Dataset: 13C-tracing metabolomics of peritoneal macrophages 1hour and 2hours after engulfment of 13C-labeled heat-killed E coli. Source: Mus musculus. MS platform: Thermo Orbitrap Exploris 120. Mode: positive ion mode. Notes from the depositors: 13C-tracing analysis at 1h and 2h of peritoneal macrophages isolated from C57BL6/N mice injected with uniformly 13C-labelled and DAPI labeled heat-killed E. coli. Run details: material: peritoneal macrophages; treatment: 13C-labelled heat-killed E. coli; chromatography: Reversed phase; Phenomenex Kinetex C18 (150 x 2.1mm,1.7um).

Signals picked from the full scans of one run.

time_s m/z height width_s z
125 836.670 6.3e4 6 -
126 725.557 9.9e5 6 1
126 225.196 2.9e5 2 -
126 757.555 2.4e5 6 -
126 535.335 1.6e5 2 2
126 541.346 1.5e5 1 -
126 793.594 1.0e5 5 -
126 833.588 1.0e5 5 -
126 412.342 9.6e4 3 -
126 764.522 8.3e4 22 -
126 537.813 6.5e4 2 -
126 465.315 6.4e4 1 -
126 819.609 6.3e4 5 -
126 709.515 5.7e4 5 -
126 298.347 6.3e5 2 1
126 327.008 3.6e5 1 -
126 329.005 3.1e5 1 -
126 513.322 1.7e5 2 2
126 102.092 1.7e5 24 -
126 771.610 1.4e5 21 -
126 311.185 1.0e5 1 -
126 515.800 9.4e4 3 -
126 259.283 7.7e4 3 -
126 860.615 5.7e4 3 -
126 450.358 4.8e5 3 1
126 491.309 1.8e5 2 2
126 469.296 1.4e5 2 2
126 493.787 1.3e5 2 -
126 331.002 1.3e5 1 -
126 199.181 1.1e5 2 -
126 816.589 8.6e4 6 1
126 790.574 7.6e4 3 -
126 299.183 7.0e4 1 -
126 362.236 4.6e5 2 1
126 471.774 7.3e4 2 -
126 335.306 7.1e4 14 -
127 767.435 2.8e5 1 1
127 380.256 1.8e5 3 -
127 398.842 1.6e5 22 -
127 112.519 8.8e4 3 -
